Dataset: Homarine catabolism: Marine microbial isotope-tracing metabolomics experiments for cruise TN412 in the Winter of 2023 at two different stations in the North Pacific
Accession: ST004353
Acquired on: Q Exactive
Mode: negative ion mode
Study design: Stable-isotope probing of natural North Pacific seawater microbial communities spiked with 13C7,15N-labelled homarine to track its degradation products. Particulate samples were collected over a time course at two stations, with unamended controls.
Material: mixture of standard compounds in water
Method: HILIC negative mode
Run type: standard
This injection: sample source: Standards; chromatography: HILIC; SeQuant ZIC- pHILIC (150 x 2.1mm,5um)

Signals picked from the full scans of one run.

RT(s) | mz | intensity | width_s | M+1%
101 | 94.029 | 4.0e4 | 14 | -
101 | 268.071 | 3.6e4 | 6 | -
101 | 145.122 | 3.5e4 | 36 | -
101 | 211.912 | 3.3e4 | 9 | -
102 | 89.042 | 1.2e5 | 7 | -
102 | 109.941 | 3.2e4 | 10 | -
104 | 189.078 | 4.8e4 | 9 | -
105 | 129.055 | 4.4e4 | 13 | -
106 | 147.084 | 1.6e5 | 8 | -
106 | 162.959 | 4.0e4 | 18 | -
106 | 94.037 | 3.0e4 | 6 | -
109 | 61.027 | 7.2e4 | 23 | -
109 | 239.113 | 2.6e4 | 16 | -
110 | 206.046 | 6.2e4 | 89 | -
110 | 251.032 | 3.3e4 | 14 | -
111 | 212.876 | 3.7e4 | 19 | -
111 | 225.008 | 3.4e4 | 8 | -
111 | 80.011 | 3.3e4 | 17 | -
112 | 211.278 | 3.9e4 | 10 | -
112 | 311.169 | 3.4e4 | 11 | -
112 | 74.024 | 3.4e4 | 10 | -
113 | 227.202 | 3.0e4 | 8 | -
113 | 157.011 | 3.9e4 | 57 | -
113 | 162.078 | 3.3e4 | 8 | -
114 | 188.939 | 4.0e4 | 14 | -
115 | 99.044 | 4.0e4 | 13 | -
116 | 123.966 | 2.1e4 | 9 | -
117 | 95.975 | 3.5e4 | 19 | -
118 | 114.019 | 3.7e4 | 11 | -
118 | 145.123 | 3.7e4 | 8 | -
119 | 129.091 | 1.1e5 | 14 | -
119 | 117.018 | 3.9e4 | 24 | -
121 | 79.956 | 3.1e4 | 9 | -
122 | 283.630 | 4.5e4 | 48 | -
123 | 96.056 | 6.5e4 | 19 | -
123 | 115.003 | 2.4e4 | 16 | -
124 | 202.960 | 1.5e5 | 6 | -
125 | 175.062 | 8.9e4 | 17 | -
125 | 146.071 | 5.0e4 | 16 | -
125 | 120.056 | 1.6e5 | 27 | -
125 | 199.170 | 4.8e4 | 18 | -
125 | 90.009 | 3.2e4 | 6 | -
126 | 108.056 | 4.8e4 | 7 | -
126 | 100.039 | 4.1e4 | 12 | -
127 | 65.997 | 8.0e4 | 16 | -
127 | 149.046 | 5.0e4 | 14 | -
128 | 82.029 | 1.4e5 | 11 | -
128 | 536.267 | 1.1e5 | 18 | -
129 | 71.013 | 4.7e4 | 73 | -
129 | 173.083 | 4.2e4 | 7 | -
129 | 209.949 | 3.7e4 | 13 | -
129 | 725.372 | 3.3e4 | 7 | -
130 | 151.039 | 6.5e4 | 37 | -
130 | 80.916 | 4.4e4 | 14 | -
131 | 517.283 | 1.3e5 | 10 | -
131 | 293.176 | 6.3e4 | 27 | -
131 | 96.976 | 2.9e4 | 10 | -
131 | 123.965 | 2.8e4 | 6 | -
132 | 66.009 | 8.7e4 | 8 | -
132 | 97.040 | 5.1e4 | 21 | -
132 | 95.975 | 3.0e4 | 10 | -
133 | 74.990 | 1.5e5 | 5 | -
133 | 107.049 | 2.8e4 | 5 | -
134 | 154.087 | 9.7e4 | 10 | -
134 | 92.021 | 6.1e4 | 6 | -
135 | 171.011 | 1.1e5 | 4 | -
136 | 61.027 | 8.0e4 | 14 | -
136 | 87.008 | 4.2e4 | 14 | -
136 | 241.073 | 7.8e4 | 5 | -
137 | 135.044 | 1.1e5 | 4 | -
137 | 135.970 | 7.4e4 | 19 | -
137 | 122.071 | 5.3e4 | 6 | -
137 | 226.989 | 2.5e4 | 9 | -
138 | 334.115 | 4.9e4 | 8 | -
140 | 132.983 | 5.2e4 | 7 | -
140 | 75.993 | 3.8e4 | 15 | -
140 | 239.113 | 3.0e4 | 11 | -
141 | 377.143 | 3.4e4 | 6 | -
142 | 123.964 | 2.8e4 | 13 | -
143 | 202.072 | 5.4e4 | 6 | -
144 | 145.123 | 4.7e4 | 9 | -
145 | 96.959 | 4.5e4 | 8 | -
145 | 76.990 | 4.2e4 | 12 | -
145 | 80.011 | 3.5e4 | 11 | -
145 | 82.960 | 3.4e4 | 12 | -
146 | 210.059 | 1.6e5 | 21 | -
146 | 140.965 | 7.2e4 | 29 | -
147 | 95.975 | 4.9e4 | 52 | -
147 | 212.017 | 5.7e4 | 155 | -
147 | 61.004 | 4.6e4 | 12 | -
147 | 96.976 | 3.9e4 | 9 | -
149 | 211.278 | 5.6e4 | 43 | -
149 | 268.071 | 4.9e4 | 35 | -
149 | 122.966 | 4.8e4 | 41 | -
149 | 212.876 | 4.6e4 | 22 | -
149 | 222.970 | 3.4e4 | 9 | -
149 | 228.069 | 3.2e4 | 8 | -
150 | 79.956 | 3.8e4 | 19 | -
151 | 180.958 | 4.9e4 | 53 | -
151 | 157.012 | 4.2e4 | 8 | -
